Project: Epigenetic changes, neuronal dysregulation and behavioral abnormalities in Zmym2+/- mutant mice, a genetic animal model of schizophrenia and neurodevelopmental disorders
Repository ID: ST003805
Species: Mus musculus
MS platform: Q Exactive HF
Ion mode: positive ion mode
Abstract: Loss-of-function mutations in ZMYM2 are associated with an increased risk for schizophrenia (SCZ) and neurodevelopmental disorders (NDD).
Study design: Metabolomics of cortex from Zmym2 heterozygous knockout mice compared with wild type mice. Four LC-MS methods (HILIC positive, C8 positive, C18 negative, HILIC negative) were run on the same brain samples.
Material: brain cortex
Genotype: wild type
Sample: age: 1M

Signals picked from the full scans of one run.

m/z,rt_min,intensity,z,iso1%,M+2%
228.196,2.43,6.1e6,1,13,-
228.196,2.45,4.9e7,1,14,1
214.180,2.45,6.2e6,1,16,1
244.191,2.46,1.6e7,1,14,1
226.180,2.46,1.2e7,1,14,4
124.087,2.48,8.6e6,-,-,-
214.090,2.50,5.9e6,-,-,-
124.087,2.55,7.9e6,-,-,-
214.090,2.56,5.9e6,-,-,-
124.087,2.59,7.2e6,-,-,-
124.087,2.60,7.5e6,-,-,-
124.087,2.61,7.6e6,-,-,-
124.087,2.63,7.3e6,-,-,-
214.090,2.63,5.7e6,-,-,-
214.090,2.67,5.9e6,-,-,-
124.087,2.67,7.8e6,-,-,-
124.087,2.72,7.7e6,-,-,-
124.087,2.73,7.4e6,-,-,-
124.087,2.80,7.9e6,-,-,-
220.118,2.82,4.5e6,-,-,-
124.087,2.83,8.1e6,-,-,-
124.087,2.85,8.0e6,-,-,-
214.090,2.85,6.3e6,-,-,-
220.118,2.85,4.1e6,-,-,-
124.087,2.87,8.2e6,-,-,-
214.090,2.91,6.0e6,-,-,-
220.118,2.91,5.0e6,-,-,-
124.087,2.92,8.2e6,-,-,-
124.087,2.93,8.6e6,-,-,-
124.087,2.94,8.3e6,1,0,-
214.090,2.97,6.2e6,-,-,-
220.118,3.00,1.9e7,-,-,-
124.087,3.01,8.6e6,-,-,-
124.087,3.04,8.6e6,-,-,-
124.087,3.06,7.9e6,-,-,-
214.090,3.07,6.0e6,-,-,-
214.090,3.09,6.0e6,1,0,-
220.118,3.11,2.4e7,-,-,-
124.087,3.11,8.7e6,-,-,-
220.118,3.13,2.5e7,1,10,-
214.090,3.13,6.7e6,-,-,-
124.087,3.16,8.4e6,-,-,-
214.090,3.16,6.3e6,-,-,-
220.118,3.18,2.5e7,1,10,1
214.090,3.19,6.5e6,-,-,-
124.087,3.20,7.7e6,-,-,-
113.035,3.22,4.6e6,-,-,-
220.118,3.23,2.6e7,1,10,-
113.035,3.27,4.8e6,-,-,-
124.087,3.29,8.9e6,1,6,-
113.035,3.32,5.6e6,-,-,-
124.087,3.35,8.5e6,-,-,-
113.035,3.36,6.4e6,-,-,-
214.090,3.37,6.3e6,-,-,-
124.087,3.38,8.6e6,-,-,-
124.087,3.39,8.5e6,-,-,-
124.087,3.40,8.5e6,-,-,-
113.035,3.43,4.8e6,-,-,-
124.087,3.43,8.5e6,-,-,-
124.087,3.44,8.1e6,-,-,-
124.087,3.49,8.3e6,-,-,-
214.090,3.49,5.9e6,-,-,-
113.035,3.49,3.6e6,-,-,-
124.087,3.50,8.2e6,-,-,-
124.087,3.51,7.7e6,-,-,-
124.087,3.56,7.7e6,-,-,-
124.087,3.59,6.4e6,-,-,-
214.090,3.60,6.3e6,-,-,-
214.090,3.63,6.1e6,-,-,-
124.087,3.81,5.2e6,-,-,-
214.090,3.82,6.1e6,1,0,-
153.041,3.83,1.1e7,-,-,-
124.087,3.86,6.3e6,-,-,-
214.090,3.86,6.1e6,-,-,-
123.056,3.87,1.0e8,-,-,-
123.056,3.89,2.2e8,1,9,-
123.056,3.89,3.4e8,1,6,-
153.041,3.90,1.8e7,-,-,-
124.087,3.90,6.3e6,-,-,-
124.059,3.91,3.1e7,-,-,-
123.056,3.93,5.3e8,-,-,-
153.041,3.95,2.3e7,1,5,1
214.090,3.95,7.3e6,1,11,-
123.056,3.96,5.6e8,-,-,-
124.087,3.98,6.6e6,-,-,-
124.059,3.99,4.6e7,1,3,-
123.056,3.99,6.3e8,1,7,-
123.056,4.03,5.5e8,-,-,-
209.139,4.03,4.9e6,-,-,-
123.056,4.05,4.1e8,-,-,-
123.056,4.08,2.4e8,-,-,-
123.056,4.10,1.7e8,1,8,-
151.097,4.10,1.2e7,1,7,-
124.087,4.10,6.3e6,-,-,-
123.056,4.11,1.2e8,1,11,-
124.087,4.12,6.0e6,-,-,-
124.059,4.13,5.8e6,-,-,-
124.087,4.15,6.1e6,-,-,-
124.059,4.15,5.2e6,-,-,-
123.056,4.18,5.3e7,1,0,-
214.090,4.18,7.7e6,-,-,-
124.087,4.19,5.4e6,-,-,-
123.056,4.22,4.2e7,-,-,-
124.087,4.22,5.9e6,-,-,-
214.090,4.23,7.9e6,-,-,-
139.050,4.23,3.7e6,-,-,-
124.087,4.29,5.7e6,-,-,-
134.045,4.30,6.0e6,1,5,-
123.056,4.30,1.9e7,-,-,-
385.274,4.31,6.5e6,1,29,3
134.045,4.32,1.6e7,-,-,-
88.039,4.33,4.2e6,-,-,-
124.087,4.33,6.2e6,-,-,-
88.039,4.33,6.2e6,-,-,-
130.050,4.36,7.9e6,-,-,-
124.087,4.36,6.0e6,-,-,-
88.039,4.37,1.3e7,-,-,-
134.045,4.37,5.5e7,-,-,-
176.058,4.37,4.4e6,-,-,-
116.035,4.38,4.4e6,-,-,-
159.048,4.38,4.1e6,-,-,-
195.123,4.38,1.7e7,1,9,-
177.059,4.38,1.4e7,-,-,-
298.097,4.39,1.4e7,1,13,5
130.050,4.40,1.5e7,-,-,-
88.039,4.40,1.1e7,-,-,-
123.056,4.40,1.0e7,-,-,-
134.045,4.40,7.2e7,-,-,-
198.038,4.40,3.4e7,-,-,-
124.087,4.40,6.1e6,-,-,-
116.035,4.40,5.4e6,-,-,-
159.048,4.40,5.0e6,1,3,-
88.039,4.42,1.5e7,1,4,-
130.050,4.42,1.4e7,-,-,-
134.045,4.42,7.0e7,-,-,-
176.055,4.44,2.4e8,1,7,1
158.045,4.44,8.1e7,1,7,1
134.045,4.44,8.0e7,-,-,-
88.039,4.46,1.6e7,-,-,-
123.056,4.46,7.2e6,-,-,-
177.059,4.46,1.4e7,-,-,-
172.061,4.47,3.9e6,-,-,-
134.045,4.49,7.2e7,1,0,-
88.039,4.49,1.5e7,-,-,-
124.087,4.49,5.9e6,-,-,-
172.061,4.49,3.8e6,-,-,-
212.053,4.49,3.7e6,-,-,-
190.071,4.50,1.8e7,-,-,-
134.045,4.51,5.9e7,-,-,-
124.087,4.51,5.5e6,-,-,-
134.045,4.53,3.8e7,-,-,-
134.045,4.56,2.6e7,1,4,-
130.050,4.56,9.1e6,-,-,-
212.053,4.56,7.2e6,-,-,-
88.039,4.56,5.2e6,-,-,-
177.059,4.56,4.9e6,-,-,-
214.090,4.57,1.8e7,-,-,-
134.045,4.59,1.3e7,-,-,-
198.038,4.60,1.8e7,-,-,-
130.050,4.60,5.3e6,-,-,-
124.087,4.61,4.6e6,-,-,-
124.087,4.66,4.1e6,-,-,-
214.090,4.70,1.9e7,-,-,-
124.087,4.70,4.0e6,-,-,-
139.050,4.71,5.0e6,-,-,-
139.050,4.73,7.1e6,1,7,-
123.056,4.76,3.6e6,-,-,-
577.520,4.77,5.1e6,1,42,9
214.090,4.80,1.8e7,-,-,-
139.050,4.80,6.0e6,-,-,-
239.149,4.87,4.3e6,1,11,-
137.046,4.88,7.8e6,-,-,-
627.535,4.92,5.0e6,1,44,11
137.046,4.92,2.3e8,1,6,-
273.084,4.94,2.0e7,1,10,1
138.043,4.95,7.1e6,-,-,-
137.046,4.97,5.2e8,-,-,-
137.046,4.98,6.0e8,1,6,-
138.049,4.98,3.5e7,-,-,-
138.043,4.98,8.9e6,1,5,-
405.127,4.98,5.3e6,1,18,-
269.088,5.01,1.1e8,1,11,-
138.049,5.02,2.9e7,-,-,-
537.170,5.05,4.0e7,1,21,4
137.046,5.05,3.7e8,1,6,-
138.049,5.08,1.5e7,-,-,-
214.090,5.13,1.8e7,-,-,-
137.046,5.13,6.6e7,-,-,-
136.062,5.15,6.7e6,1,5,-
268.104,5.15,1.5e8,1,11,1
404.143,5.16,3.5e6,-,-,-
137.046,5.25,3.0e7,1,6,-
137.046,5.29,2.8e7,1,5,-
152.057,5.34,4.4e6,-,-,-
152.057,5.36,1.2e7,1,6,-
137.046,5.37,1.2e7,-,-,-
152.057,5.37,1.8e7,-,-,-
152.057,5.40,2.3e7,1,6,-
288.290,5.40,1.7e7,-,-,-
316.321,5.40,6.9e6,-,-,-
284.099,5.40,4.5e7,1,11,1
776.558,5.46,3.3e7,1,49,13
774.543,5.46,1.2e7,1,51,-
752.558,5.49,8.4e6,1,50,13
748.527,5.49,2.2e7,1,47,24
792.553,5.51,2.2e7,1,50,13
724.528,5.51,4.6e6,1,45,10
768.553,5.54,2.0e7,1,49,13
764.522,5.54,1.6e7,1,47,20
740.523,5.57,5.2e6,1,46,-
702.543,5.59,4.7e6,1,43,11
744.554,5.59,6.7e6,1,47,-
214.090,5.61,9.6e6,-,-,-
718.539,5.62,7.0e6,1,44,10
136.062,5.64,1.6e7,-,-,-
136.062,5.65,2.5e7,-,-,-
214.090,5.67,1.2e7,-,-,-
137.046,5.67,4.1e6,-,-,-
136.062,5.68,2.9e7,1,5,-
137.046,5.70,3.9e6,-,-,-
214.090,5.73,1.0e7,-,-,-
137.046,5.73,4.5e6,-,-,-
137.046,5.79,4.7e6,-,-,-
214.090,5.83,1.0e7,-,-,-
316.321,5.86,1.5e7,-,-,-
328.321,5.86,6.4e6,1,22,2
272.258,5.87,6.9e6,1,17,2
300.290,5.92,3.8e7,1,20,2
282.279,5.92,7.2e6,1,21,2
186.222,5.92,4.5e6,-,-,-
214.090,5.94,1.1e7,-,-,-
302.305,5.94,7.4e6,1,19,2
186.222,5.95,6.2e6,1,13,1
288.290,5.95,4.1e7,1,18,1
298.274,5.95,8.6e6,1,20,-
214.090,5.97,1.0e7,-,-,-
290.269,5.98,4.1e7,1,18,1
230.248,5.98,2.7e7,1,15,-
244.093,5.98,1.1e7,-,-,-
112.051,5.98,8.3e6,-,-,-
230.248,6.00,3.7e7,1,15,1
112.051,6.01,2.5e7,-,-,-
214.253,6.01,4.7e6,1,1,1
487.179,6.02,2.2e7,1,19,-
214.090,6.02,1.1e7,-,-,-
244.093,6.02,2.5e7,1,10,1
112.051,6.03,2.8e7,1,4,-
274.274,6.07,2.9e7,1,17,1
112.051,6.09,9.7e6,-,-,-
130.159,6.12,4.2e6,-,-,-
144.982,6.12,4.8e6,-,-,-
144.982,6.13,5.0e6,-,-,-
126.022,6.14,6.8e7,-,-,-
130.159,6.14,3.3e7,1,9,-
251.037,6.14,5.5e6,-,-,-
130.159,6.15,4.3e7,1,0,-
131.163,6.15,3.8e6,1,4,-
128.018,6.16,1.1e7,-,-,-
214.090,6.16,9.0e6,-,-,-
127.026,6.17,6.3e6,-,-,-
126.022,6.19,4.0e8,-,-,-
251.037,6.20,1.0e8,-,-,-
253.032,6.20,9.1e6,1,5,2
626.081,6.20,1.2e7,1,13,21
376.051,6.20,8.1e6,1,7,-
126.022,6.20,4.7e8,1,2,5
501.067,6.20,1.7e7,1,9,18
108.012,6.20,5.0e6,1,3,4
127.022,6.20,4.0e6,-,-,-
148.004,6.21,5.1e6,-,-,-
252.040,6.21,5.1e6,1,28,-
214.090,6.22,9.3e6,-,-,-
126.022,6.24,3.6e8,1,2,-
126.022,6.24,4.1e8,1,2,-
124.087,6.24,1.5e7,-,-,-
527.297,6.25,4.4e6,1,16,3
526.294,6.27,1.5e7,-,-,-
502.293,6.27,1.1e7,1,25,4
144.982,6.27,1.0e7,1,5,47
126.022,6.27,1.8e8,-,-,-
124.087,6.28,2.0e7,1,5,-
203.053,6.30,3.1e7,-,-,-
438.298,6.30,6.3e6,1,23,3
137.046,6.30,6.1e6,1,6,1
148.004,6.30,6.1e6,-,-,-
148.061,6.30,4.9e6,-,-,-
124.087,6.31,2.2e7,-,-,-
214.090,6.31,9.6e6,-,-,-
148.061,6.31,4.5e6,1,5,1
146.981,6.31,3.7e6,-,-,-
137.046,6.33,4.5e6,-,-,-
203.053,6.34,4.8e7,1,0,1
482.324,6.34,2.0e7,1,25,3
480.309,6.36,3.8e6,1,25,-
124.087,6.37,2.7e7,1,0,-
124.087,6.39,2.8e7,-,-,-
126.022,6.39,1.9e7,-,-,-
126.022,6.40,1.6e7,-,-,-
101.071,6.42,4.2e6,-,-,-
126.022,6.43,1.2e7,-,-,-
124.087,6.44,3.0e7,1,0,-
124.087,6.45,2.9e7,-,-,-
210.135,6.45,2.0e7,1,10,-
126.022,6.45,1.0e7,-,-,-
101.071,6.45,4.4e6,-,-,-
124.087,6.46,3.2e7,-,-,-
124.087,6.48,3.2e7,1,6,-
101.071,6.48,5.2e6,-,-,-
126.022,6.49,9.1e6,-,-,-
124.087,6.51,2.9e7,-,-,-
126.022,6.52,7.1e6,-,-,-
101.071,6.55,4.7e6,-,-,-
124.087,6.57,2.3e7,1,6,-
101.071,6.57,4.5e6,-,-,-
124.087,6.60,1.1e7,-,-,-
124.087,6.61,7.1e6,-,-,-
114.067,6.62,8.3e6,1,9,-
114.067,6.65,3.0e7,-,-,-
114.067,6.66,3.3e7,1,5,-
782.569,6.67,9.5e7,1,48,13
124.087,6.70,5.2e6,1,6,-
786.600,6.70,3.1e7,1,50,-
788.615,6.71,7.1e7,1,47,13
785.589,6.71,4.2e6,-,-,-
214.090,6.72,4.7e6,-,-,-
84.509,6.75,4.0e6,-,-,-
84.508,6.76,7.6e6,-,-,-
763.594,6.76,4.5e6,-,-,-
760.584,6.76,2.6e8,1,47,-
759.573,6.76,5.1e6,-,-,-
84.508,6.77,5.2e6,-,-,-
762.592,6.78,4.0e7,1,21,6
758.569,6.78,1.1e7,-,-,-
84.508,6.78,7.3e6,-,-,-
746.606,6.79,5.3e6,1,51,9
732.554,6.81,2.0e7,1,44,-
81.618,6.81,4.7e6,-,-,-
734.569,6.83,2.2e8,1,44,11
81.617,6.83,6.3e6,-,-,-
124.087,6.83,4.2e6,-,-,-
174.137,6.85,1.2e7,1,9,-
706.538,6.86,1.8e7,1,41,10
124.087,6.86,7.5e6,-,-,-
174.137,6.87,2.7e7,-,-,-
214.090,6.87,5.4e6,-,-,-
166.086,6.87,1.8e7,1,10,1
174.137,6.88,3.2e7,1,9,-
128.131,6.88,4.6e6,-,-,-
120.081,6.88,3.9e6,1,9,-
214.090,6.89,6.1e6,-,-,-
124.087,6.89,1.4e7,1,6,-
756.551,6.90,3.8e6,1,43,-
101.071,6.91,4.0e6,-,-,-
214.090,6.91,8.1e6,-,-,-
182.081,6.94,5.9e6,1,10,1
101.071,6.95,5.5e6,-,-,-
124.087,6.96,2.0e7,1,7,-
182.082,6.96,6.7e6,1,9,-
124.087,6.99,1.7e7,1,6,-
214.090,7.00,7.0e6,-,-,-
124.087,7.02,1.7e7,-,-,-
124.087,7.04,1.7e7,-,-,-
101.071,7.04,6.4e6,-,-,-
124.087,7.05,1.7e7,-,-,-
214.090,7.05,6.6e6,-,-,-
101.071,7.06,6.4e6,1,5,-
74.097,7.07,3.9e6,1,5,-
74.097,7.08,4.3e6,-,-,-
101.071,7.09,5.5e6,-,-,-
132.102,7.10,1.2e7,-,-,-
74.097,7.10,4.3e6,-,-,-
101.071,7.10,5.4e6,-,-,-
74.097,7.10,4.6e6,-,-,-
132.102,7.11,2.0e7,1,7,-
101.071,7.11,5.2e6,-,-,-
74.097,7.11,4.9e6,-,-,-
124.087,7.11,8.3e6,-,-,-
214.090,7.11,6.8e6,-,-,-
86.097,7.12,4.9e6,1,6,-
124.087,7.12,7.0e6,-,-,-
132.102,7.13,2.1e7,1,7,-
101.071,7.13,5.2e6,-,-,-
74.097,7.13,5.7e6,-,-,-
124.087,7.14,6.5e6,-,-,-
101.071,7.14,5.0e6,-,-,-
86.097,7.14,4.3e6,-,-,-
214.090,7.14,6.8e6,-,-,-
101.071,7.15,4.7e6,-,-,-
124.087,7.15,6.0e6,-,-,-
74.097,7.15,5.8e6,1,5,-
132.102,7.16,9.3e6,1,0,-
214.090,7.16,6.9e6,-,-,-
150.059,7.17,5.4e6,-,-,-
74.097,7.17,7.0e6,1,5,-
150.059,7.19,7.7e6,1,6,4
74.097,7.20,7.4e6,-,-,-
124.087,7.20,3.8e6,1,7,-
214.090,7.21,6.6e6,-,-,-
132.102,7.21,3.7e6,-,-,-
132.102,7.23,8.6e6,-,-,-
